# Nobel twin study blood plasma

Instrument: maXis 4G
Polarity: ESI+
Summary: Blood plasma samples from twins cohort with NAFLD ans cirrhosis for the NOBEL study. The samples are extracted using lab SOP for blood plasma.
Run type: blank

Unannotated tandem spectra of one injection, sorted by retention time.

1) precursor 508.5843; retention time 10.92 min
strong (>30%): 508.5852
medium (5-30%): 284.3305 479.2420 137.0968 223.0970 91.0576 207.1411 337.6872 405.2639 285.8009 247.1320 286.3447 319.3309 472.2455 123.0831 209.0818 243.0303 336.0452 372.7800 407.2127 495.1680 245.0763 339.1451 420.7811
weak (<5%): 235.9158 296.0313 505.3025 177.0883 193.0699 123.0405 152.0612 209.8789 255.9989 256.2942 475.3137 255.1180

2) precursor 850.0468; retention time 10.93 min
strong (>30%): 807.9963 184.0752 850.0477
medium (5-30%): 355.0607 809.0078 359.9465 277.1801 151.9899 125.0005 252.1672 368.2845 516.4282 655.9817 129.0308 281.0518 165.0518 240.0851 331.3109 431.9140 223.0731 268.9714 457.3780 564.9819 321.0899 422.8121 804.9202 77.0052 158.1149 339.3057 698.3705 123.0148 271.9580 321.3277 453.9388 563.9616 622.1876

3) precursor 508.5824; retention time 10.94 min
strong (>30%): 508.5823
medium (5-30%): 199.0587 217.9518 139.9861 271.0537 283.1290
weak (<5%): 169.0360 137.0264 235.1030 289.0503 109.1012 193.9251 80.9492 475.1416 283.1907 398.8788 149.1328 309.2258 337.2437 403.2605 230.0040 435.3089 465.2690 445.3600 171.0162 387.6551 464.3090 472.2459 418.1480 206.1749 502.2422 377.9404 505.3762 381.7297 413.2222 432.2061

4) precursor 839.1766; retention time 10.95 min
strong (>30%): 839.1646 184.0725 836.6694 835.6660 299.0591
medium (5-30%): 652.6006 281.0623 445.1161 371.1018 300.0673 267.0136 372.1078 208.8937 225.0443 355.0744 637.2330 375.1218 322.0989 99.0426 617.2455 85.1052 268.9827 139.0602 287.0075 302.0715 228.8474 257.1196 644.5815 790.0667 777.5811 307.1609 360.0229 485.2285 150.0419 171.1114 177.0011

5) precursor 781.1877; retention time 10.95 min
strong (>30%): 184.0742
medium (5-30%): 781.1893 693.9847 561.9681 736.0209 262.1096 445.1311 207.7844 737.0565
weak (<5%): 193.9866 201.8789 713.4073 579.9562 694.9890 695.0313 184.8900 191.0968 476.2345 123.0797 321.1933 445.7420 268.0004 372.0024 373.1095 432.9556 492.9424 497.6733 777.4807 464.7690 166.9878 342.4192 363.0349 507.0875 331.1416 417.2005 227.0347

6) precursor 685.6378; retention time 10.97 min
strong (>30%): 353.2852 153.0013 121.0141
medium (5-30%): 643.5873 171.0171 354.2869 685.6353 223.0662 644.5767 391.3015 123.0431 155.0212 122.0138 184.0753 137.0136 524.4069 683.3478 371.0896 252.9501 225.0507 137.0586 90.0632 516.4420 131.0683 353.2008 331.2974 522.9153 205.0847 373.1105 623.6681 168.0555 208.9670 363.1755 172.0096 173.0298 177.1122

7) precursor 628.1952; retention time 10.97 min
strong (>30%): 223.0672 371.1012 373.1033 355.0769 171.0146 625.3934 372.1090 224.0608 267.0070
medium (5-30%): 301.0617 251.0968 392.3095 225.0458 356.0790 572.8765 359.0175 170.0565 218.9762 207.0369 281.1755 151.0775 373.7758 429.3832 478.9988 89.0589 353.2007 357.0498 445.1126 283.0552 297.0823 429.7817 91.0568 219.8554 264.0880 359.0775 405.1532

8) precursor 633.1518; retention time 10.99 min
strong (>30%): 633.1506
medium (5-30%): 372.1059 631.1907 373.0957 335.4102 385.1501 209.0114
weak (<5%): 231.1064 502.4331 181.0786 467.8310 631.3820 125.0742 314.8245 235.1694 283.0497 437.2423 438.2222 446.0831 355.2927 631.2393 177.0963 263.2592 265.1125 124.0495 178.1307 324.2640 413.7762 431.0830 461.2194 541.6276 553.4041 631.5304 439.8978 121.0665 153.0937

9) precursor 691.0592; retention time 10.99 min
strong (>30%): 524.4088 524.9199 525.9063 525.4118 526.4191 331.3052
medium (5-30%): 283.0154 221.1205 267.0005 188.1090 107.9676 121.0585 195.0962 687.3611 211.0943 646.5855 124.0066 572.1007 139.0025 253.1382 337.0164 167.0369 225.0508 366.7671 689.2802 377.2742 240.9380 243.0341 353.2029 248.9886 322.0468 502.5751 523.4214 534.4101 545.9213 551.4322

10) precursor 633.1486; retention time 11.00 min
strong (>30%): 633.1484
medium (5-30%): 373.0919 356.0684 150.0458 627.9970
weak (<5%): 356.1340 372.0674 413.1611 630.3101 285.0067 611.9449 491.2697 301.1643 305.1341 593.1746 199.0287 211.0295 397.2867 490.2677 184.0698 263.8382 376.7029 585.0937 631.1895 209.0178 155.0139 233.1162 276.1828 358.0661 629.1118 80.9486 163.1360 223.0611 228.8829 248.9811 274.0569

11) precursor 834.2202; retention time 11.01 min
strong (>30%): 184.0755 445.1230 371.1048 355.0716 356.0624 373.1079 281.0448 372.1033 267.0004
medium (5-30%): 652.6031 223.0637 357.0790 831.6839 209.0164 225.0404 299.0636 429.0911 285.0119 124.9990 653.6106 207.0313 808.0139 830.4996 177.1145 185.0802 268.9885 301.0581 793.0023 776.6002 233.2374 791.2523 176.9708 522.1624 831.5080 193.8789 201.8589

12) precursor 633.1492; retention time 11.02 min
strong (>30%): 633.1506
medium (5-30%): 631.4454 179.0330 242.8506 337.1534 359.0664
weak (<5%): 286.0058 289.0067 177.1091 517.4962 373.0835 304.0399 355.0537 111.1169 280.8780 360.0263 221.0992 282.9686 270.9730 288.0046 379.0721 447.0640 537.0892 141.0191 597.4352 631.0036 631.5437 172.0918 229.0421 295.1581 358.0766 610.4360 224.0655 278.2207 225.0631 317.8380

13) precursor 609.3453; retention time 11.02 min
strong (>30%): 609.3474 371.0962
medium (5-30%): 285.0070 355.0661 299.0573 357.0665 224.0515 223.0638 359.0316 213.0851 270.8828 528.1776 607.3417 184.0703 356.0640 607.3065 97.0637 167.0677 607.2601 249.2357 396.7723 440.7850 575.1180 210.9989 270.9573 596.5493 83.0878 224.0961 137.0567 185.0780 233.1912 328.1418 154.9992 155.0298 183.0209 269.9961

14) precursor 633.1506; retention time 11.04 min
strong (>30%): 633.1510
medium (5-30%): 225.0438 358.0585 373.1025 357.0652 287.0052 372.1050 360.0341 475.4092 189.0547 188.1048 278.9869 267.0844 308.1559 593.3796
weak (<5%): 269.0074 441.2874 611.4058 359.0280 271.8359 446.9865 260.0849 283.0268 412.7483 601.4046 192.0277 288.9630 358.1579 503.6130 520.2885 221.1189 223.0545 305.0426 572.1715 123.0441 351.0630

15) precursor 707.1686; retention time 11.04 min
strong (>30%): 707.1741 524.4105 524.9098 525.4180
medium (5-30%): 525.9048 155.0192 643.5879 137.0081 579.9799 368.2616 347.1410 443.1737 526.4103 355.0812 121.0137 266.9902 97.0995 225.0437 266.0795 351.8065 235.1053 644.5938 85.0998 184.9711 251.1170 313.2979 265.0078 356.0605 133.0874 373.1021 525.3095 692.6087 510.1297 213.0714 371.0462 623.0288

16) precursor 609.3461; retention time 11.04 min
strong (>30%): 609.3510 355.0702
medium (5-30%): 372.1045 373.0862 223.0635 607.3146 285.0017 225.0391 371.1009 357.0696 356.0717 291.1690 359.0346 266.9875 226.0361 506.3786 358.0614 510.7625 570.3936 205.0787 95.0880 292.8739 316.1320 351.1895 139.0707 387.1124 478.2280 147.9642 167.0411 181.0813 184.0668 251.8719 277.2066 283.0284 585.0609 566.6057

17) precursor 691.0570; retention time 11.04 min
strong (>30%): 524.4124 525.4159 526.4099 378.2813 524.9149
medium (5-30%): 208.9919 391.2623 527.4039 646.5946 390.2086 525.9134 133.0913 237.1459 231.0309 606.3782 665.0550 512.2641 515.9107 155.0030 209.0138 689.4962 282.2879 340.1361 95.0154 173.0091 225.0664 284.0577 350.3224 395.2409 689.1191 111.0393 294.0876 429.0894 277.1465 331.0167 250.9917

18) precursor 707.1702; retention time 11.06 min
strong (>30%): 707.1713 524.4142 171.0155 524.9077
medium (5-30%): 622.0325 525.4089 579.9758 544.9244 381.3311 705.5099 393.2190 526.4163 645.6099 377.2906 643.5886 485.2465 644.5945 400.8049 501.0966 163.0802 371.1008 277.1415 345.1555 431.0858 143.0146 154.0100 244.9438 373.9029 385.7344 113.0611 183.0517 703.4388 391.3144 161.1000 279.1943 314.3046

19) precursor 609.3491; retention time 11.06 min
strong (>30%): 609.3433 223.0645
medium (5-30%): 225.0428 371.1025 355.0690 285.0135 268.9748 506.3619 266.9567 266.9991 431.2883 123.0417 218.8382 301.0407 335.1134 429.0909 494.1518 134.9977 445.1221 283.0350 553.3831 212.1045 191.0025 183.0353 372.0975 207.0430 309.9999 357.0572 483.2248 122.9737 211.0643 223.1034 562.7775 174.1355 345.2744 167.0593

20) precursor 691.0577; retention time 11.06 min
strong (>30%): 524.9089 526.4103 525.4166 331.3061 524.4027
medium (5-30%): 313.2950 184.0703 268.9972 687.6306 332.3064 181.0607 409.1229 556.3091 645.6019 447.1205 281.0239 367.2717 377.2324 97.1144 175.0692 378.2632 279.9186 257.9483 223.9391 295.2907 388.2425 135.0429 188.9874 343.1281 377.2800 185.0468 225.0419 427.3137 676.1826 139.0059 271.9603

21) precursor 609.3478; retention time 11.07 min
strong (>30%): 609.3527
medium (5-30%): 371.1001 359.0277 223.0625 355.0713 225.0407 197.0823 226.0449 607.3272 429.0924 229.0068 285.0049 272.8586 356.0677 372.0957 265.0094 507.3665 505.1647 175.8805 147.0665 461.2938 504.7423 141.1313 575.7554 239.9738 536.2678 168.0484 259.1434 587.4551 184.0752 273.8616 339.1964 87.0455 252.9719 506.2797 111.0798

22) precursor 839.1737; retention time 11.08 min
strong (>30%): 839.1744 184.0763 835.6726 299.0507
medium (5-30%): 373.1008 372.1077 576.5103 371.1039 836.6257 302.0605 368.2881 309.8718 433.1097 355.0703 253.0050 272.8123 462.2272 206.0876 245.0214 482.9102 779.5397 812.7944 382.8347 226.0421 337.1183 177.9823 146.9804 238.1239 402.6969 452.9722 330.9887 371.7010 450.0897 184.9698 221.8718 227.0452

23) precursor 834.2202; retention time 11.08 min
strong (>30%): 371.0981 355.0702 184.0742 299.0596 445.1213 287.0118 830.4988 281.0532 652.5948
medium (5-30%): 359.0345 225.0417 357.0699 373.0983 224.0668 808.0163 831.4988 341.0297 139.0037 223.0619 155.0846 647.3563 144.1761 426.2223 481.2831 256.9969 777.5919 293.0370 489.1841 544.8633 776.6083 233.1500 372.0119 631.5801 174.9932 433.1244 141.0731

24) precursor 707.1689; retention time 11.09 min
strong (>30%): 707.1715 524.9080 525.4003 524.4255 377.2782 524.4111
medium (5-30%): 388.2373 225.1138 192.9820 429.0840 137.0089 314.3133 299.0647 331.3018 534.4318 155.0226 431.0949 152.9821 206.9928 374.0480 520.7136 197.0501 301.0609 291.2276 641.0981 349.1631 610.3876 185.0164 341.0195 643.5945 377.7789 402.9743 155.0842 239.1230 129.0674 202.8887

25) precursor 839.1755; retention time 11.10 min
strong (>30%): 184.0750 299.0635
medium (5-30%): 281.0487 373.1079 372.0953 371.1013 225.0409 220.1397 355.0692 285.0929 268.9944 808.0187 221.0591 374.0935 614.5351 684.0415 286.1419 835.6566 286.0003 837.6724 388.0710 835.6226 264.9548 285.0172 680.0137 524.4123 767.0037 195.0674 360.0075 158.0148 285.8159 508.2875 590.3954 664.3025 241.0121 345.9952

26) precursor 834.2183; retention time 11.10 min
strong (>30%): 371.1006 184.0742 355.0703 299.0631 225.0437 207.0286
medium (5-30%): 445.1194 285.0130 266.9998 360.0347 301.0669 429.0991 223.0612 268.9775 357.0746 300.0602 281.0530 430.0996 830.6890 359.0185 247.0106 374.0795 168.0572 183.0134 431.0858 446.1425 222.9436 359.0483 178.1063 249.1808 185.0746 498.7790 807.9997 211.0901 273.9805 309.0599

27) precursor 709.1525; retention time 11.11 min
strong (>30%): 707.1713 709.1602 524.4169 525.4094 524.9085 525.9109
medium (5-30%): 164.9866 129.0764 166.0994 179.0351 526.4005 313.2994 168.9810 225.1180 624.0670 579.9865 249.0675 238.9956 477.2505 707.4448 356.0686 505.3254 533.3796 129.1094 360.9789 410.3073 154.0248 137.0094 265.2271 429.9859 689.5984 221.1052 223.0636 293.0882 334.9889 526.3436

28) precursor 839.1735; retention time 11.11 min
strong (>30%): 184.0742 839.1785
medium (5-30%): 371.1106 808.0007 372.1042 227.0400 835.6502 836.6132 209.0123 577.5262 299.0617 349.1064 226.0497 661.4312 75.0450 355.0676 794.2252 373.0775 652.5837 445.1357 139.0108 359.0239 220.9238 255.0420 296.9662 568.3215 332.7903 353.1976 429.0869 614.4172 158.9697 387.2048 410.8835 486.1837 288.8163 356.0735

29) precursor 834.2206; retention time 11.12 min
strong (>30%): 299.0614 371.0992 445.1219 184.0744 355.0677 223.0643 224.0692 359.0335
medium (5-30%): 831.6730 372.0974 830.4978 281.0484 252.9696 357.0754 577.5263 830.7004 191.1853 430.0816 652.5910 435.3111 479.2215 286.0119 343.0089 429.0892 185.0582 360.3307 458.7278 300.0625 266.9928 373.1046 608.2982 123.0737 159.9940 521.1469 672.3060 356.0715

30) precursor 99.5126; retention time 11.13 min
strong (>30%): 97.0095 88.0037
medium (5-30%): 98.0084 89.0009 87.0034
weak (<5%): 96.0115 79.0006 76.9329 83.9990 87.1071
